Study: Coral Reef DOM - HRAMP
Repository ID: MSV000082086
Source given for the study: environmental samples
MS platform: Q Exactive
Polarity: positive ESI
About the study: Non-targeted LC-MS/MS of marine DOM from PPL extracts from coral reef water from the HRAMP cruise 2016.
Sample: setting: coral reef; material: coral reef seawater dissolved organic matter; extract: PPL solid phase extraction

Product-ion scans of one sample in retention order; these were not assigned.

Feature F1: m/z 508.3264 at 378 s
m/e, norm. int. [%]
508.3271, 100
110.0965, 54
490.3163, 53
472.3058, 15
434.3265, 11
416.3159, 5
93.0699, 3
454.2965, 2
81.0701, 2
150.1278, 2

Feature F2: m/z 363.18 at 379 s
m/e, norm. int. [%]
363.1784, 100
345.1695, 29
299.1633, 22
317.1742, 20
327.1585, 18
271.1687, 14
345.1318, 12
107.0855, 10
145.1012, 10
281.1529, 10

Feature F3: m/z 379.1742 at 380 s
m/e, norm. int. [%]
379.1725, 100
361.1639, 46
315.1585, 29
343.1541, 21
269.1533, 20
255.1385, 19
297.1480, 19
333.1694, 17
273.1478, 17
301.1424, 16

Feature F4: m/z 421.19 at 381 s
m/e, norm. int. [%]
403.1669, 100
357.1699, 98
403.2123, 75
385.2053, 68
385.1589, 67
297.1478, 53
157.1013, 52
145.1012, 51
267.1198, 50
119.0856, 50

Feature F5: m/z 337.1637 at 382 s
m/e, norm. int. [%]
337.1619, 100
319.1534, 48
273.1480, 38
301.1424, 32
291.1583, 30
319.1901, 24
231.1377, 21
145.1014, 20
255.1374, 20
227.1430, 19

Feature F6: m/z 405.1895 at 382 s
m/e, norm. int. [%]
405.1889, 100
387.1798, 19
341.1755, 11
157.1015, 7
119.0854, 7
387.1400, 7
295.1683, 6
281.1531, 6
369.1693, 6
93.0699, 6

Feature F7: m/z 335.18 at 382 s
m/e, norm. int. [%]
335.1832, 100
317.1743, 29
317.1376, 27
247.1308, 18
299.1635, 17
271.1687, 16
271.1329, 15
243.1371, 14
289.1429, 14
299.1272, 12

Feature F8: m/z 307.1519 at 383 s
m/e, norm. int. [%]
307.1518, 100
289.1424, 22
289.1788, 19
261.1483, 17
243.1375, 16
271.1681, 13
201.1274, 12
107.0854, 11
159.1167, 11
145.1012, 11

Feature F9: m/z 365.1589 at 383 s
m/e, norm. int. [%]
365.1564, 100
347.1481, 29
329.1741, 21
347.1860, 19
283.1686, 16
301.1793, 15
301.1435, 15
319.1537, 14
255.1376, 13
259.1695, 12

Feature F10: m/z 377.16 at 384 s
m/e, norm. int. [%]
377.1564, 100
359.1473, 21
359.1857, 20
313.1425, 19
331.1536, 11
313.1785, 11
341.1748, 11
285.1472, 11
107.0858, 9
119.0856, 9

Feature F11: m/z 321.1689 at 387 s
m/e, norm. int. [%]
321.1676, 100
303.1581, 36
261.1484, 26
257.1530, 24
275.1636, 19
285.1481, 18
107.0856, 17
119.0858, 14
145.1010, 13
157.1010, 13

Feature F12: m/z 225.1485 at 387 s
m/e, norm. int. [%]
109.0648, 100
225.1485, 16
97.0648, 15
207.1380, 13
125.0598, 9
163.1117, 6
123.0804, 6
151.0754, 6
189.1274, 6
149.0961, 5

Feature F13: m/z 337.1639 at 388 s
m/e, norm. int. [%]
337.1620, 100
319.1534, 38
273.1482, 28
291.1583, 20
301.1427, 19
319.1898, 19
245.1535, 18
301.1793, 18
259.1330, 16
145.1013, 16

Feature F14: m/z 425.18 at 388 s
m/e, norm. int. [%]
203.1065, 100
221.1177, 54
133.1009, 54
175.1119, 46
343.1910, 45
107.0856, 45
407.2153, 44
161.0962, 43
119.0861, 42
105.0699, 41

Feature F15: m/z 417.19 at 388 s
m/e, norm. int. [%]
417.1892, 100
399.1786, 16
107.0854, 11
133.1013, 9
95.0856, 8
145.1011, 8
121.1012, 8
399.2190, 8
353.1737, 8
119.0854, 8

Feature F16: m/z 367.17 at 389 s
m/e, norm. int. [%]
367.1711, 100
303.1583, 54
349.1636, 53
331.1530, 47
285.1474, 44
257.1532, 36
331.1900, 33
119.0858, 29
349.2000, 29
159.1171, 28

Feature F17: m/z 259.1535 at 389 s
m/e, norm. int. [%]
125.0961, 100
97.1012, 75
259.1523, 48
189.1119, 46
203.1276, 41
107.0855, 30
135.0803, 20
83.0856, 17
153.0910, 16
157.1012, 12

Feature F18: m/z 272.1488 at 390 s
m/e, norm. int. [%]
151.0754, 100
123.0804, 48
95.0855, 33
109.0648, 32
169.0859, 31
255.1225, 25
85.0285, 21
101.0233, 17
105.0699, 16
133.0648, 15

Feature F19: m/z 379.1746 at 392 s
m/e, norm. int. [%]
379.1720, 100
361.1642, 36
315.1584, 23
269.1534, 22
333.1694, 19
297.1479, 19
343.1535, 18
287.1642, 15
95.0857, 12
255.1381, 11

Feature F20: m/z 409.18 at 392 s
m/e, norm. int. [%]
409.1817, 100
391.1745, 46
345.1702, 35
327.1578, 31
373.1621, 31
133.1010, 23
121.1011, 23
119.0857, 21
107.0854, 21
299.1630, 21

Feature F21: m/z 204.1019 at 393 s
m/e, norm. int. [%]
189.0784, 100
204.1020, 90
161.0836, 28
162.0914, 5
148.1120, 3
173.0835, 1

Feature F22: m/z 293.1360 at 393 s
m/e, norm. int. [%]
293.1352, 100
278.1046, 14
275.1634, 11
275.1265, 10
233.1164, 10
229.1220, 9
159.1171, 8
247.1335, 7
145.1012, 7
119.0851, 7

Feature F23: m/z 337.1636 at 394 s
m/e, norm. int. [%]
337.1620, 100
319.1530, 31
273.1481, 22
291.1585, 16
301.1427, 15
319.1892, 15
255.1379, 14
231.1382, 12
301.1788, 12
245.1535, 12

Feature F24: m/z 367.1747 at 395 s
m/e, norm. int. [%]
367.1716, 100
349.1646, 55
303.1584, 51
285.1479, 41
331.1535, 39
243.1378, 39
321.1676, 37
257.1534, 34
121.1011, 33
171.1173, 29

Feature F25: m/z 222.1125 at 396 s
m/e, norm. int. [%]
161.0836, 100
162.0913, 79
204.1018, 22
222.1123, 15
150.0913, 8
109.0523, 5
146.0599, 4
119.0491, 4
163.0392, 3
178.1223, 3

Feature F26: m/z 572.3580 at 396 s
m/e, norm. int. [%]
572.3592, 100
554.3481, 24
536.3385, 17
119.0856, 12
159.1168, 10
110.0599, 10
128.0706, 10
93.0700, 8
472.3016, 8
105.0700, 7

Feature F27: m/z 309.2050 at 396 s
m/e, norm. int. [%]
111.0805, 100
155.1067, 86
309.2050, 65
291.1949, 54
137.0961, 41
113.0961, 29
95.0855, 27
277.1408, 23
97.0649, 19
139.0753, 15

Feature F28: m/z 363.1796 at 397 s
m/e, norm. int. [%]
363.1783, 100
345.1696, 29
299.1634, 20
327.1584, 19
317.1746, 19
145.1008, 13
257.1541, 13
271.1688, 12
281.1530, 11
285.1483, 11

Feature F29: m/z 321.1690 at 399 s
m/e, norm. int. [%]
321.1677, 100
303.1580, 42
257.1536, 24
285.1479, 20
243.1377, 19
159.1171, 17
275.1637, 16
119.0857, 16
157.1015, 15
133.1012, 13

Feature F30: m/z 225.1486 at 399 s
m/e, norm. int. [%]
121.1012, 100
207.1381, 37
225.1484, 18
161.1326, 13
179.1430, 10
149.0962, 7
109.1013, 6
119.0856, 4
107.0856, 4
105.0700, 3

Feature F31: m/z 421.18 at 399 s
m/e, norm. int. [%]
309.1299, 100
403.1696, 86
357.1690, 66
119.0855, 56
385.1602, 54
375.1811, 47
95.0492, 47
133.1014, 46
105.0697, 46
311.1634, 45

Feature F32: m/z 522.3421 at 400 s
m/e, norm. int. [%]
522.3427, 100
110.0964, 55
504.3321, 44
486.3220, 12
448.3424, 9
430.3314, 4
93.0699, 3
109.0650, 2
81.0699, 2
154.1225, 1

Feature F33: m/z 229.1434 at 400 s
m/e, norm. int. [%]
109.1012, 100
229.1433, 52
173.1172, 32
155.1066, 14
119.0855, 9
137.0960, 6
81.0700, 6
95.0855, 5
103.0389, 5
83.0856, 4

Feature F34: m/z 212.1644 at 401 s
m/e, norm. int. [%]
212.1645, 100
166.1590, 79
149.1325, 57
83.0856, 29
81.0700, 24
93.0699, 22
167.1430, 20
107.0855, 17
184.1698, 13
121.1012, 12

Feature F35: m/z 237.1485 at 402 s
m/e, norm. int. [%]
237.1484, 100
159.1169, 23
181.0858, 13
219.1380, 11
177.1272, 8
163.0753, 7
135.0803, 5
121.0647, 4
137.0594, 4
109.0648, 4

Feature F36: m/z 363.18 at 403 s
m/e, norm. int. [%]
363.1783, 100
345.1694, 12
299.1638, 6
317.1746, 6
327.1586, 5
271.1693, 4
345.1314, 3
107.0857, 3
257.1536, 3
145.1010, 3

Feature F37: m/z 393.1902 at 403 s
m/e, norm. int. [%]
393.1875, 100
375.1798, 44
329.1744, 26
357.1691, 19
311.1628, 16
347.1844, 14
269.1531, 13
283.1683, 13
255.1375, 12
145.1012, 12

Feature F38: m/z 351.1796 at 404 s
m/e, norm. int. [%]
351.1782, 100
333.1686, 38
287.1632, 24
315.1579, 20
159.1169, 14
261.1458, 14
273.1477, 14
305.1736, 13
269.1529, 13
93.0699, 12

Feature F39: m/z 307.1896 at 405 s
m/e, norm. int. [%]
151.1118, 100
83.0493, 86
151.0755, 57
307.1880, 51
125.0960, 39
289.1793, 33
107.0857, 27
289.1430, 26
207.1380, 26
195.1377, 25

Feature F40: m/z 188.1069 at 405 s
m/e, norm. int. [%]
173.0835, 100
188.1069, 56
145.0886, 21

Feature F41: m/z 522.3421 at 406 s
m/e, norm. int. [%]
522.3428, 100
504.3317, 41
110.0964, 36
486.3226, 13
448.3410, 9
109.0649, 4
93.0700, 4
81.0336, 4
112.0759, 3
107.0853, 3

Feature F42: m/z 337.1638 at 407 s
m/e, norm. int. [%]
337.1619, 100
273.1481, 37
319.1527, 33
287.1640, 28
245.1531, 25
301.1789, 22
319.1901, 22
301.1420, 22
291.1584, 21
171.1169, 18

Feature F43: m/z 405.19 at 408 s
m/e, norm. int. [%]
405.1880, 100
387.1790, 19
341.1747, 12
323.1637, 11
369.1675, 9
387.1401, 8
359.1861, 8
369.2073, 8
157.1010, 7
105.0698, 7

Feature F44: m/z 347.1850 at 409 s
m/e, norm. int. [%]
347.1837, 100
329.1741, 23
283.1683, 15
301.1791, 12
311.1634, 10
329.1375, 9
107.0856, 9
241.1580, 8
269.1543, 8
159.1168, 8

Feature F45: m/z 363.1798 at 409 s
m/e, norm. int. [%]
363.1781, 100
345.1693, 48
299.1636, 21
327.1583, 19
317.1735, 15
303.1570, 15
285.1481, 14
257.1528, 13
271.1687, 12
239.1430, 11

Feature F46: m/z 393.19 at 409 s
m/e, norm. int. [%]
131.0855, 100
91.0542, 89
79.0544, 71
93.0699, 65
119.0856, 55
105.0700, 37
375.1781, 32
145.1011, 27
81.0700, 25
117.0696, 24

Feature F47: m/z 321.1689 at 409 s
m/e, norm. int. [%]
321.1673, 100
303.1584, 24
257.1535, 15
275.1635, 11
145.1012, 11
171.1166, 11
119.0855, 11
107.0855, 10
243.1379, 10
285.1846, 10

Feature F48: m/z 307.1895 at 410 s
m/e, norm. int. [%]
307.1891, 100
151.0753, 41
271.1690, 35
289.1791, 31
187.1480, 25
207.1378, 23
185.1328, 19
189.1275, 19
145.1013, 18
261.1480, 16

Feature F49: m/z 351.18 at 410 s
m/e, norm. int. [%]
351.1783, 100
287.1637, 33
333.1690, 32
315.1584, 26
121.1014, 18
305.1738, 18
269.1533, 17
273.1485, 17
171.1167, 16
145.1012, 16

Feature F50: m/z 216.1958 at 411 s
m/e, norm. int. [%]
163.1481, 100
181.1586, 54
83.0857, 47
97.1012, 39
107.0855, 34
81.0700, 27
121.1011, 23
198.1852, 22
95.0855, 20
125.0961, 18

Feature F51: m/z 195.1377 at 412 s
m/e, norm. int. [%]
195.1378, 100
137.0961, 18
121.1012, 18
177.1274, 16
135.1168, 10
107.0855, 9
151.1118, 8
93.0699, 7
149.1327, 6
135.0806, 6

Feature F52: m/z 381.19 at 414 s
m/e, norm. int. [%]
381.1865, 100
363.1793, 45
317.1744, 43
133.1009, 31
345.1725, 28
299.1631, 27
271.1685, 26
119.0856, 26
157.1010, 23
257.1537, 23

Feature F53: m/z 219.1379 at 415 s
m/e, norm. int. [%]
177.0910, 100
219.1380, 69
164.0832, 24
163.0754, 17
191.1068, 9
159.1169, 8
173.1326, 7
159.0807, 7
149.0965, 6
131.0855, 6

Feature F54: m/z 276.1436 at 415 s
m/e, norm. int. [%]
155.0703, 100
259.1173, 47
87.0442, 27
173.0808, 21
276.1429, 13
241.1072, 11
83.0494, 9
97.0648, 5
81.0698, 3
253.0853, 3

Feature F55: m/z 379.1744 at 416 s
m/e, norm. int. [%]
379.1714, 100
361.1615, 39
315.1581, 27
361.2032, 24
297.1475, 22
269.1529, 21
145.1011, 21
107.0854, 20
333.1684, 17
119.0856, 16

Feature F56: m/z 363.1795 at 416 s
m/e, norm. int. [%]
363.1778, 100
345.1690, 27
299.1633, 19
327.1585, 17
317.1737, 15
271.1688, 13
157.1018, 11
281.1532, 11
145.1010, 10
133.1014, 10

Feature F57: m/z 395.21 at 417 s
m/e, norm. int. [%]
395.2041, 100
377.1976, 11
331.1543, 10
359.1456, 10
213.0737, 10
377.1574, 9
335.1837, 9
133.1012, 9
121.1010, 9
95.0856, 8

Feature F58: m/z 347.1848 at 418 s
m/e, norm. int. [%]
347.1837, 100
329.1744, 22
283.1689, 19
301.1788, 11
311.1629, 9
157.1016, 9
159.1165, 9
269.1535, 8
119.0855, 8
241.1584, 8

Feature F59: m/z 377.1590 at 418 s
m/e, norm. int. [%]
377.1561, 100
359.1443, 25
359.1888, 20
313.1789, 13
341.1755, 12
171.1165, 10
331.1524, 9
285.1481, 9
215.1068, 9
195.0631, 9

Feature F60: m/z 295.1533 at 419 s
m/e, norm. int. [%]
295.1516, 100
231.1380, 84
277.1433, 76
121.1012, 62
259.1324, 51
191.1062, 38
189.1272, 35
249.1483, 33
161.1324, 30
217.1228, 29

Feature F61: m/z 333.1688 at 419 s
m/e, norm. int. [%]
333.1673, 100
315.1581, 19
287.1639, 15
269.1525, 13
315.1951, 12
157.1009, 11
107.0854, 11
213.1272, 11
171.1171, 11
297.1481, 11

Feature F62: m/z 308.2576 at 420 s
m/e, norm. int. [%]
308.2578, 100
240.1958, 80
104.0706, 60
170.1176, 41
172.1332, 40
116.0706, 39
238.1802, 33
184.1333, 19
98.0601, 15
87.0441, 14

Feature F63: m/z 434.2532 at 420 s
m/e, norm. int. [%]
98.0965, 100
434.2554, 52
416.2452, 12
193.0856, 5
287.1268, 4
107.0491, 3
398.2348, 3

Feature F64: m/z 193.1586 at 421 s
m/e, norm. int. [%]
135.1168, 100
175.1482, 45
133.1012, 36
107.0855, 23
193.1586, 21
119.0855, 19
93.0699, 16
105.0699, 7
81.0700, 6
147.1169, 6

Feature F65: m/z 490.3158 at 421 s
m/e, norm. int. [%]
490.3166, 100
110.0964, 77
472.3055, 37
416.3164, 9
93.0699, 3
454.2912, 3
81.0700, 3
109.0648, 2
444.3114, 2
105.0699, 2

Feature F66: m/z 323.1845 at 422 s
m/e, norm. int. [%]
323.1837, 100
209.0808, 43
305.1737, 29
287.1633, 16
259.1691, 16
247.1326, 14
265.1434, 12
107.0855, 12
159.1168, 12
119.0856, 12

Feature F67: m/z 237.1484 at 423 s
m/e, norm. int. [%]
111.0441, 100
121.1011, 23
219.1379, 23
159.1168, 23
237.1481, 23
119.0855, 18
83.0493, 17
133.1012, 12
177.1270, 11
131.0856, 10

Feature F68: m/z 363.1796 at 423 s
m/e, norm. int. [%]
363.1779, 100
345.1689, 30
299.1633, 25
317.1744, 17
327.1585, 14
163.1112, 13
281.1538, 12
271.1688, 11
107.0854, 10
133.1010, 9

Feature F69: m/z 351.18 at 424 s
m/e, norm. int. [%]
351.1773, 100
333.1685, 50
315.1579, 39
287.1632, 32
101.0598, 23
269.1539, 20
305.1740, 19
171.1165, 19
315.1948, 19
119.0855, 19

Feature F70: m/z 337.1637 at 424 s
m/e, norm. int. [%]
337.1620, 100
319.1532, 52
273.1477, 42
287.1638, 38
291.1586, 33
301.1785, 32
245.1532, 27
133.1011, 26
107.0855, 25
319.1894, 25

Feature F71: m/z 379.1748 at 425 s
m/e, norm. int. [%]
379.1714, 100
361.1631, 40
315.1583, 32
343.1531, 23
361.2019, 23
297.1487, 18
269.1538, 18
157.1011, 17
287.1636, 17
133.1010, 16

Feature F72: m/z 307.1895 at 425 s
m/e, norm. int. [%]
151.0755, 100
307.1886, 57
207.1380, 42
189.1275, 35
289.1787, 30
123.0806, 18
271.1685, 17
289.1423, 17
145.1012, 15
109.0646, 14

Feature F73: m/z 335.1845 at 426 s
m/e, norm. int. [%]
335.1829, 100
317.1743, 25
299.1634, 21
271.1685, 20
159.1168, 15
317.1375, 14
289.1786, 14
119.0853, 14
109.0650, 13
107.0855, 13

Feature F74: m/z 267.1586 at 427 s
m/e, norm. int. [%]
267.1569, 100
249.1482, 68
231.1382, 43
193.0861, 39
191.1433, 37
221.1534, 35
151.0753, 34
189.1274, 27
119.0857, 27
161.1324, 25

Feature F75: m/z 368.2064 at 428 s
m/e, norm. int. [%]
101.0597, 100
287.1637, 36
333.1692, 34
351.1802, 13
368.2094, 10
315.1582, 9
305.1742, 8
112.1121, 4
269.1529, 4
273.1481, 4

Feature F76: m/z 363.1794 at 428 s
m/e, norm. int. [%]
363.1780, 100
345.1684, 30
299.1640, 24
317.1748, 20
327.1585, 15
271.1690, 11
133.1014, 10
257.1534, 9
281.1523, 9
119.0853, 9

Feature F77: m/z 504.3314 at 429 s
m/e, norm. int. [%]
504.3322, 100
110.0964, 72
486.3208, 26
430.3314, 6
93.0699, 4
109.0649, 2
468.3111, 2
81.0700, 2
476.3370, 2
105.0697, 2

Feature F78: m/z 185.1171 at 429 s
m/e, norm. int. [%]
97.1012, 100
125.0960, 51
83.0857, 38
107.0855, 37
84.9598, 27
79.0544, 20
81.0700, 15
93.0699, 11
135.0803, 9
109.1011, 6

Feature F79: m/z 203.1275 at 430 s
m/e, norm. int. [%]
125.0961, 100
97.1012, 74
203.1275, 33
107.0855, 28
135.0804, 21
83.0857, 18
153.0910, 15
79.0544, 7
139.0514, 7
157.1223, 7

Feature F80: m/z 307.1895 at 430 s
m/e, norm. int. [%]
151.0754, 100
207.1380, 46
307.1894, 29
189.1274, 28
123.0805, 12
289.1794, 10
109.0648, 7
249.1485, 5
231.1380, 4
127.0752, 4

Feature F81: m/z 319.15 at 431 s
m/e, norm. int. [%]
319.1519, 100
301.1785, 24
301.1420, 23
157.1012, 19
201.0909, 19
273.1478, 17
145.1009, 14
199.1112, 13
191.0696, 13
283.1680, 13

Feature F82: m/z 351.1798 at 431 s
m/e, norm. int. [%]
351.1781, 100
101.0597, 57
333.1685, 33
287.1634, 33
333.2059, 27
305.1734, 25
315.1579, 23
159.1170, 19
269.1531, 17
171.1166, 17

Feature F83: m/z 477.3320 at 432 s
m/e, norm. int. [%]
477.3325, 100
459.3215, 81
441.3111, 27
423.3008, 15
429.3119, 9
411.3002, 6
165.0915, 4
248.2009, 3
365.2437, 3
121.1013, 2

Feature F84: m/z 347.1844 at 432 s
m/e, norm. int. [%]
347.1834, 100
329.1736, 25
301.1787, 14
283.1683, 11
311.1628, 9
119.0855, 8
171.1165, 7
287.1637, 7
145.1013, 7
133.1010, 7

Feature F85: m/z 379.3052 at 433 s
m/e, norm. int. [%]
361.1622, 100
315.1585, 81
361.1962, 74
145.1222, 55
81.0699, 51
315.1953, 51
333.1699, 50
157.1011, 49
121.1011, 47
145.1011, 46

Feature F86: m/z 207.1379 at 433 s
m/e, norm. int. [%]
207.1380, 100
149.0961, 99
151.0753, 68
165.1271, 62
109.1012, 60
147.1168, 59
189.1271, 55
107.0855, 35
121.1011, 33
161.1324, 30

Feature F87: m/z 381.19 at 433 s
m/e, norm. int. [%]
381.1859, 100
363.1789, 72
317.1735, 52
345.1700, 42
109.0647, 42
257.1535, 41
121.1009, 36
303.1581, 35
147.1164, 34
271.1688, 34

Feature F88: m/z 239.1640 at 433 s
m/e, norm. int. [%]
123.0804, 100
151.0755, 73
99.0439, 52
239.1630, 41
121.1011, 40
171.1166, 37
221.1531, 36
107.0855, 36
109.0649, 35
147.1168, 32

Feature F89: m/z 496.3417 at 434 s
m/e, norm. int. [%]
496.3422, 100
478.3312, 26
107.0491, 18
93.0698, 13
107.0854, 12
121.0647, 11
81.0337, 9
270.1847, 9
105.0698, 9
79.0544, 8

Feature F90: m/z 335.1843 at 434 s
m/e, norm. int. [%]
335.1829, 100
317.1741, 31
271.1687, 26
289.1790, 19
299.1636, 15
107.0855, 15
317.1369, 14
145.1008, 14
159.1166, 14
211.1485, 14

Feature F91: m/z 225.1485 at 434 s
m/e, norm. int. [%]
149.0961, 100
207.1379, 38
107.0855, 26
121.1013, 19
208.1415, 16
99.0441, 15
167.1067, 15
189.1270, 15
225.1481, 12
123.0803, 12

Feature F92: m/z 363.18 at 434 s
m/e, norm. int. [%]
363.1772, 100
345.1689, 25
317.1754, 22
299.1632, 21
327.1577, 14
271.1678, 12
345.2053, 12
133.1011, 11
145.1007, 10
157.1012, 10

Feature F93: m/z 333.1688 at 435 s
m/e, norm. int. [%]
333.1670, 100
315.1577, 25
287.1638, 20
269.1529, 20
107.0856, 17
315.1945, 17
259.1320, 15
213.1283, 14
227.1432, 13
297.1838, 13

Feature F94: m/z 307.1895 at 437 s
m/e, norm. int. [%]
307.1880, 100
289.1790, 58
145.1008, 43
289.1422, 39
95.0855, 36
107.0856, 35
271.1679, 34
151.0756, 34
119.0859, 33
243.1384, 33

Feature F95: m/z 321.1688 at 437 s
m/e, norm. int. [%]
321.1673, 100
303.1581, 23
257.1538, 17
275.1633, 16
303.1949, 14
107.0856, 13
119.0854, 13
121.1013, 12
133.1009, 12
157.1011, 11

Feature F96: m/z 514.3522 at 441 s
m/e, norm. int. [%]
496.3422, 100
514.3536, 59
95.0492, 23
81.0337, 19
107.0491, 15
93.0701, 13
478.3316, 12
121.0647, 11
107.0856, 11
105.0700, 9

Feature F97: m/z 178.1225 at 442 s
m/e, norm. int. [%]
178.1225, 100
119.0492, 42
91.0542, 13
122.0601, 1

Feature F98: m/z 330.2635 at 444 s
m/e, norm. int. [%]
235.1692, 100
173.1327, 95
159.1169, 92
217.1588, 79
199.1482, 71
157.1013, 31
147.1170, 31
253.1796, 29
143.0856, 27
119.0855, 24

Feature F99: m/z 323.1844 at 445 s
m/e, norm. int. [%]
323.1828, 100
305.1736, 29
287.1636, 17
259.1694, 15
133.1013, 15
95.0855, 15
109.1013, 13
173.1321, 13
81.0699, 12
107.0853, 11

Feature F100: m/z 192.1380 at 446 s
m/e, norm. int. [%]
192.1382, 100
119.0492, 68
100.0757, 15
91.0542, 3
128.0192, 2
133.0644, 1
109.0649, 1
